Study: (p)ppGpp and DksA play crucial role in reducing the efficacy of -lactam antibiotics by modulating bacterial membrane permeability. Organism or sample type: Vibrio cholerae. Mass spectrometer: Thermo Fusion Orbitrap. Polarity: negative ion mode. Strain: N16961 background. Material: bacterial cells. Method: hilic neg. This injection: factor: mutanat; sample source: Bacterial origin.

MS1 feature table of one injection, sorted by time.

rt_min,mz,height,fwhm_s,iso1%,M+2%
2.24,513.9958,1.6e4,43,-,-
2.24,846.3144,1.4e4,55,-,-
2.24,836.2592,1.4e4,32,143,-
2.24,447.3190,1.3e4,21,-,-
2.24,483.3200,1.3e4,30,-,-
2.24,624.6621,1.3e4,36,-,-
2.24,925.0141,1.3e4,41,-,-
2.24,893.0078,1.3e4,25,-,-
2.24,598.4937,7.2e3,18,-,-
2.27,498.3251,5.9e4,39,-,-
2.27,515.9928,4.2e4,37,-,-
2.27,982.0115,4.0e4,34,-,-
2.27,246.9824,3.7e4,34,-,-
2.27,658.6662,3.6e4,37,-,-
2.27,517.9898,3.5e4,44,-,-
2.27,516.6585,3.1e4,27,-,-
2.27,676.3340,3.0e4,36,-,-
2.27,730.6686,2.8e4,34,-,-
2.27,357.9817,2.7e4,32,-,-
2.27,437.4865,2.6e4,39,-,-
2.27,551.3283,2.6e4,32,-,-
2.27,408.9878,2.5e4,44,-,-
2.27,553.9910,2.2e4,43,-,-
2.27,488.4927,2.1e4,34,-,-
2.27,587.3298,2.0e4,25,-,-
2.27,332.4786,1.9e4,39,-,-
2.27,275.4812,1.9e4,36,-,-
2.27,983.3431,1.9e4,39,-,-
2.27,304.9783,1.8e4,27,-,-
2.27,426.3227,1.8e4,34,-,-
2.27,606.9946,1.8e4,39,-,-
2.27,875.3391,1.8e4,44,-,-
2.27,461.6580,1.7e4,25,-,-
2.27,819.6727,1.7e4,37,-,-
2.27,838.7554,1.6e4,39,63,-
2.27,291.2098,1.5e4,30,-,-
2.27,352.9890,1.5e4,44,-,-
2.27,385.4819,1.3e4,30,-,-
2.27,945.7597,1.3e4,43,98,-
2.27,700.3122,1.2e4,50,-,-
2.27,929.7634,1.1e4,14,-,-
2.27,439.4834,9.9e3,14,-,-
2.27,410.6520,9.8e3,21,-,-
2.27,569.9941,9.1e3,11,-,-
2.27,218.9026,7.7e3,18,-,-
2.30,836.5087,5.2e4,37,-,-
2.30,839.5041,4.5e4,41,-,-
2.30,460.9926,4.4e4,43,-,-
2.30,331.4800,4.1e4,34,-,-
2.30,327.4859,3.7e4,34,-,-
2.30,785.0037,3.4e4,39,29,-
2.30,835.0114,3.1e4,41,-,-
2.30,842.0011,2.8e4,36,-,-
2.30,767.3354,2.7e4,39,-,-
2.30,489.4913,2.5e4,39,-,-
2.30,358.9801,2.4e4,34,-,-
2.30,642.3298,2.3e4,36,-,-
2.30,146.9669,2.2e4,32,-,-
2.30,491.4882,2.1e4,32,-,-
2.30,640.3326,2.1e4,44,-,-
2.30,768.0014,2.1e4,37,-,-
2.30,692.0047,2.1e4,34,-,-
2.30,353.9875,2.0e4,36,-,-
2.30,786.3348,2.0e4,41,-,-
2.30,821.0046,1.7e4,36,-,-
2.30,438.4849,1.7e4,34,-,-
2.30,623.9965,1.7e4,34,-,-
2.30,698.6615,1.7e4,36,-,-
2.30,496.3281,1.6e4,41,-,-
2.30,877.7591,1.6e4,39,-,-
2.30,554.6565,1.5e4,28,-,-
2.30,277.4782,1.4e4,44,-,-
2.30,696.3318,1.4e4,32,-,-
2.30,979.0158,1.3e4,23,-,-
2.30,933.2583,1.3e4,27,-,-
2.30,781.0091,1.3e4,34,-,-
2.30,840.3367,1.2e4,25,-,-
2.30,943.2640,1.2e4,14,124,-
2.30,943.3473,1.2e4,36,-,-
2.30,408.6549,1.1e4,18,-,-
2.30,835.6768,1.1e4,12,-,-
2.30,842.3192,1.0e4,14,-,-
2.30,889.0129,1.0e4,21,-,-
2.30,289.1943,7.9e3,9,-,-
2.33,248.9795,5.2e4,41,-,-
2.33,356.9831,5.1e4,41,-,-
2.33,499.6565,5.0e4,39,-,-
2.33,354.9860,4.9e4,41,-,-
2.33,407.9893,4.8e4,37,-,-
2.33,355.9846,4.5e4,32,-,-
2.33,250.9766,4.1e4,34,-,-
2.33,783.0064,3.8e4,37,-,-
2.33,730.0032,3.3e4,37,-,-
2.33,382.4861,3.3e4,41,-,-
2.33,91.9666,3.1e4,37,-,-
2.33,461.9911,3.1e4,39,-,-
2.33,199.9702,2.7e4,43,-,-
2.33,299.9857,2.5e4,43,-,-
2.33,305.9769,2.5e4,34,-,-
2.33,428.3197,2.1e4,37,-,-
2.33,110.9167,2.0e4,41,-,-
2.33,446.6531,2.0e4,41,-,-
2.33,276.4797,1.9e4,36,-,-
2.33,381.4878,1.8e4,32,-,-
2.33,931.7610,1.7e4,37,-,-
2.33,300.9842,1.6e4,32,-,-
2.33,428.9853,1.5e4,36,-,-
2.33,274.4827,1.4e4,36,-,-
2.33,252.9736,1.4e4,36,-,-
2.33,924.3483,1.3e4,16,-,-
2.33,492.4868,1.3e4,36,-,-
2.33,543.4930,1.1e4,41,-,-
2.33,596.4966,1.1e4,27,-,-
2.33,458.9954,1.0e4,11,-,-
2.33,842.7397,1.0e4,12,-,-
2.33,447.9842,9.0e3,18,-,-
2.33,406.9907,8.8e3,16,-,-
2.36,96.9874,5.8e4,32,-,-
2.36,127.0166,3.0e4,11,-,-
2.36,83.0249,2.2e4,101,-,-
2.36,466.9836,2.0e4,44,-,-
2.36,443.9904,1.6e4,43,-,-
2.36,930.2635,1.6e4,23,-,-
2.36,643.6613,1.5e4,36,-,-
2.36,981.0133,1.4e4,41,-,-
2.36,607.6601,1.4e4,21,-,-
2.36,129.0137,1.2e4,14,-,-
2.36,319.2411,1.1e4,25,-,-
2.36,729.5042,9.5e3,7,-,-
2.36,201.1133,9.2e3,23,-,-
2.36,946.7573,8.5e3,14,-,-
2.36,502.3192,8.0e3,11,-,-
2.39,112.9854,5.8e4,23,-,-
2.39,98.0246,3.4e4,60,-,-
2.39,159.0662,2.5e4,25,-,-
2.39,215.0099,1.1e4,21,-,-
2.42,115.0399,3.8e4,53,-,-
2.42,142.0508,3.5e4,32,-,-
2.42,158.0821,3.3e4,28,-,-
2.42,129.0192,2.9e4,25,-,-
2.42,112.9991,2.3e4,21,-,-
2.42,144.0665,2.1e4,25,-,-
2.42,151.0611,1.6e4,34,-,-
2.42,72.9929,1.0e4,23,-,-
2.42,172.0978,8.9e3,32,-,-
2.42,157.0505,8.7e3,27,-,-
2.45,146.8666,3.6e4,12,-,-
2.45,173.0819,2.6e4,25,-,-
2.45,166.8345,1.4e4,9,-,-
2.45,131.0712,1.2e4,53,-,-
2.45,117.0555,8.9e3,51,-,-
2.45,717.4718,8.1e3,16,-,-
2.48,129.0556,5.8e4,44,-,-
2.48,128.8920,5.3e4,12,16,108
2.48,88.0038,4.6e4,27,-,-
2.48,144.8696,3.5e4,11,-,-
2.48,171.0296,9.6e3,12,-,-
2.48,130.9572,6.8e3,27,-,-
2.50,162.8422,6.0e4,12,-,-
2.50,220.9711,3.6e4,12,-,-
2.50,158.9390,3.4e4,12,-,-
2.50,112.0402,3.3e4,9,-,-
2.50,144.0301,1.8e4,9,-,-
2.50,243.1716,1.8e4,7,-,-
2.50,267.0213,1.7e4,9,-,-
2.50,241.1195,1.6e4,7,-,-
2.50,264.0550,1.4e4,14,-,-
2.50,141.0191,1.3e4,11,-,-
2.50,123.0211,1.3e4,9,-,-
2.50,279.0975,1.3e4,20,-,-
2.53,115.0035,5.7e4,20,-,-
2.53,127.0399,5.4e4,11,-,-
2.53,300.1930,3.4e4,7,-,-
2.53,287.0555,3.3e4,12,-,-
2.53,78.0348,2.5e4,7,-,-
2.53,170.0238,2.3e4,21,-,-
2.53,197.0568,1.8e4,16,-,-
2.53,166.8355,1.7e4,11,-,-
2.53,222.9681,1.6e4,12,-,-
2.53,289.0525,1.6e4,11,-,-
2.53,262.0394,1.5e4,11,-,-
2.53,303.0636,1.4e4,12,-,-
2.53,158.8466,1.1e4,21,-,-
2.53,99.0450,1.1e4,9,-,-
2.53,279.0826,9.4e3,14,-,-
2.53,185.0819,9.2e3,64,-,-
2.53,114.8940,8.2e3,11,-,-
2.53,168.8320,8.0e3,7,-,-
2.53,213.1497,7.7e3,20,-,-
2.53,156.0301,7.2e3,18,-,-
2.56,162.0420,2.8e4,7,-,-
2.56,282.0332,2.1e4,18,-,-
2.56,186.8285,1.9e4,14,-,-
2.56,115.9205,1.3e4,18,-,-
2.56,282.0466,1.2e4,21,-,-
2.56,188.0564,1.1e4,7,-,-
2.56,240.0646,9.5e3,21,-,-
2.59,284.8935,6.1e4,11,-,-
2.59,103.0399,5.6e4,7,-,-
2.59,334.6942,5.5e4,20,-,-
2.59,135.8946,5.3e4,25,-,-
2.59,260.7614,5.1e4,14,-,-
2.59,155.0461,3.8e4,9,-,-
2.59,162.9568,2.8e4,9,-,-
2.59,118.9181,2.5e4,23,-,-
2.59,168.8575,2.1e4,12,-,-
2.59,132.8677,2.0e4,30,-,-
2.59,125.0009,2.0e4,7,-,-
2.59,482.5593,1.8e4,14,-,-
2.59,166.8605,1.8e4,14,-,-
2.59,484.5566,1.5e4,12,-,-
2.59,262.7590,1.4e4,16,-,-
2.59,320.7173,1.4e4,16,-,-
2.59,558.4892,1.2e4,16,-,-
2.59,404.6322,1.0e4,18,-,-
2.59,556.4919,9.5e3,18,-,-
2.59,540.5179,9.3e3,16,-,-
2.59,542.5154,8.2e3,16,-,-
2.59,113.0606,7.9e3,74,-,-
2.59,264.0730,7.3e3,11,-,-
2.62,333.0941,4.5e4,9,-,-
2.62,377.1203,4.0e4,12,-,-
2.62,316.7229,3.9e4,14,-,-
2.62,330.6998,3.9e4,20,-,-
2.62,330.2035,3.6e4,11,-,-
2.62,92.0252,3.3e4,25,-,-
2.62,318.7201,3.1e4,20,-,-
2.62,217.0031,2.9e4,21,-,-
2.62,110.0246,2.7e4,23,-,-
2.62,336.6914,2.7e4,20,-,-
2.62,281.0876,2.6e4,14,-,-
2.62,406.6295,2.5e4,20,-,-
2.62,322.9886,2.1e4,12,-,-
2.62,176.0022,1.9e4,7,-,-
2.62,240.7933,1.8e4,14,-,-
2.62,392.6526,1.6e4,18,-,-
2.62,244.7876,1.5e4,12,-,-
2.62,434.0043,1.4e4,14,-,-
2.62,360.9982,1.3e4,11,-,-
2.62,213.8893,1.3e4,7,-,-
2.62,82.9539,1.2e4,18,-,-
2.62,329.0212,1.1e4,9,-,-
2.62,466.5853,1.1e4,18,-,-
2.62,394.6500,1.0e4,12,-,-
2.62,464.5880,9.5e3,16,-,-
2.62,140.0352,8.9e3,21,-,-
2.62,192.9586,5.8e3,12,-,-
2.62,245.0780,5.5e3,7,-,-
2.65,215.1402,5.2e4,7,-,-
2.65,161.0454,5.1e4,14,-,-
2.65,221.0667,4.0e4,14,-,-
2.65,200.0565,3.8e4,16,-,-
2.65,136.0281,3.8e4,23,-,-
2.65,324.9864,2.6e4,12,-,-
2.65,242.7903,2.3e4,20,-,-
2.65,341.0394,2.3e4,12,-,-
2.65,314.7259,2.2e4,18,-,-
2.65,354.9688,1.9e4,12,-,-
2.65,480.5620,1.7e4,12,-,-
2.65,286.8912,1.6e4,11,-,-
2.65,230.1036,1.4e4,5,-,-
2.65,390.6555,1.4e4,16,-,-
2.65,171.9468,1.4e4,9,-,-
2.65,143.0348,1.2e4,30,-,-
2.65,410.6242,1.2e4,20,-,-
2.65,119.9468,1.1e4,18,-,-
2.65,398.0275,9.3e3,14,-,-
2.65,300.7488,8.8e3,18,-,-
2.65,388.6584,8.4e3,12,-,-
2.65,112.9878,8.3e3,85,-,-
2.65,468.5825,8.2e3,16,-,-
2.65,215.8864,7.5e3,7,-,-
2.65,286.0684,7.4e3,11,-,-
2.65,277.8029,7.0e3,16,-,-
2.65,124.0402,6.6e3,20,-,-
2.65,100.0038,6.6e3,14,-,-
2.65,302.7460,5.6e3,12,-,-
2.68,185.0567,5.3e4,9,-,-
2.68,208.9638,4.8e4,12,-,-
2.68,327.0237,4.4e4,12,-,-
2.68,316.9949,3.4e4,11,-,-
2.68,132.0123,3.1e4,12,-,-
2.68,152.0352,3.1e4,181,-,-
2.68,257.8192,2.9e4,11,-,-
2.68,255.8222,2.8e4,14,-,-
2.68,408.6268,2.4e4,20,-,-
2.68,352.9716,2.2e4,12,-,-
2.68,390.9276,2.1e4,12,-,-
2.68,392.9247,1.8e4,11,-,-
2.68,379.1009,1.8e4,9,-,-
2.68,210.9608,1.7e4,9,-,-
2.68,192.9898,1.2e4,9,-,-
2.68,153.0305,1.1e4,16,-,-
2.68,233.0084,9.4e3,11,-,-
2.68,426.9043,9.1e3,7,-,-
2.68,509.9343,7.7e3,14,-,-
2.68,502.8341,7.2e3,7,-,-
2.68,203.0561,7.1e3,16,-,-
2.68,478.5649,7.1e3,14,-,-
2.68,234.1582,5.6e3,12,-,-
2.68,183.1026,5.3e3,18,-,-
2.71,286.1773,5.3e4,11,12,-
2.71,128.9594,4.8e4,16,-,-
2.71,153.8685,3.3e4,14,-,-
2.71,137.8917,2.0e4,21,-,-
2.71,244.0595,2.0e4,14,-,-
2.71,322.1541,1.4e4,12,-,-
2.71,218.9927,1.3e4,9,-,-
2.71,318.9921,1.2e4,12,-,-
2.71,102.9566,1.1e4,16,-,-
2.71,259.8164,1.1e4,14,-,-
2.71,161.0090,1.0e4,37,-,-
2.71,325.0923,7.3e3,14,-,-
2.71,140.9859,7.1e3,9,-,-
2.71,187.0098,6.6e3,11,-,-
2.74,155.0349,5.6e4,7,-,-
2.74,199.8050,3.8e4,23,-,-
2.74,316.1879,3.2e4,11,-,-
2.74,91.0035,2.9e4,14,-,-
2.74,155.8655,1.8e4,14,-,-
2.74,201.8021,1.3e4,16,-,-
2.74,202.9875,1.2e4,18,-,-
2.74,111.0450,1.1e4,9,-,-
2.74,159.1025,7.8e3,27,-,-
2.74,108.0215,5.4e3,11,-,-
2.74,164.0352,5.3e3,9,-,-
2.74,169.0869,4.7e3,14,-,-
2.77,423.9557,6.0e4,7,-,-
2.77,372.0703,4.7e4,7,-,-
2.77,332.0519,3.9e4,7,-,-
2.77,497.8882,3.9e4,7,-,-
2.77,358.0547,3.8e4,7,-,-
2.77,495.8910,3.6e4,7,-,-
2.77,374.0186,3.6e4,9,-,-
2.77,408.1513,2.9e4,7,-,-
2.77,541.1901,2.7e4,7,-,-
2.77,384.0026,2.3e4,7,-,-
2.77,571.8209,2.3e4,7,-,-
2.77,405.9845,2.0e4,7,-,-
2.77,130.0508,1.9e4,11,-,-
2.77,436.9320,1.9e4,7,-,-
2.77,499.8857,1.8e4,7,-,-
2.77,573.8179,1.8e4,7,-,-
2.77,434.9350,1.7e4,7,-,-
2.77,201.0255,1.5e4,21,-,-
2.77,555.8468,1.4e4,7,-,-
2.77,425.9532,1.4e4,7,-,-
2.77,569.8236,1.3e4,7,-,-
2.77,645.7537,1.1e4,9,-,-
2.77,199.1340,9.1e3,44,-,-
2.77,133.0141,8.5e3,21,-,-
2.80,412.2989,6.1e4,11,24,32
2.80,202.0721,2.6e4,9,-,-
2.80,390.2036,2.6e4,11,-,-
2.80,300.1928,2.1e4,9,-,-
2.80,419.3283,1.6e4,11,-,-
2.80,309.0954,1.3e4,20,-,-
2.80,329.0854,1.2e4,18,-,-
2.80,326.2087,8.6e3,14,-,-
2.80,234.9759,8.4e3,16,-,-
2.83,433.3437,5.7e4,11,28,-
2.83,402.2701,5.1e4,9,-,-
2.83,404.2672,3.7e4,9,-,-
2.83,336.1584,3.1e4,5,-,-
2.83,195.0510,2.3e4,25,-,-
2.83,225.1861,1.1e4,119,-,-
2.83,172.0614,1.1e4,11,-,-
2.83,232.9756,7.3e3,20,-,-
2.86,302.1723,5.3e4,11,-,-
2.86,362.0842,4.6e4,7,-,-
2.86,88.0402,4.2e4,9,-,-
2.86,99.0086,3.5e4,7,-,-
2.86,387.2251,2.2e4,9,-,-
2.86,144.0301,1.7e4,16,-,-
2.86,247.0395,1.7e4,11,-,-
2.86,421.1102,1.2e4,12,-,-
2.86,158.1266,6.2e3,23,-,-
2.89,327.0947,5.4e4,7,-,-
2.89,485.2732,4.5e4,9,-,-
2.89,74.0246,4.0e4,9,-,-
2.89,261.1246,3.7e4,7,-,-
2.89,444.2467,3.5e4,9,-,-
2.89,272.1618,3.4e4,9,-,-
2.89,188.0928,2.5e4,7,-,-
2.89,176.0564,2.0e4,5,-,-
2.89,193.0718,1.9e4,9,-,-
2.89,185.9939,1.9e4,7,-,-
2.89,324.1333,1.8e4,7,-,-
2.89,458.2625,1.4e4,7,-,-
2.89,414.2362,1.3e4,7,-,-
2.89,225.0980,9.3e3,25,-,-
2.89,126.0195,9.2e3,16,-,-
2.89,245.0781,6.6e3,11,-,-
2.92,129.0192,5.0e4,16,-,-
2.92,391.2968,5.0e4,7,-,-
2.92,318.1672,4.8e4,7,-,-
2.92,132.0301,4.3e4,7,-,-
2.92,229.0831,3.9e4,7,-,-
2.92,359.1938,3.8e4,9,-,-
2.92,262.0392,3.7e4,11,-,-
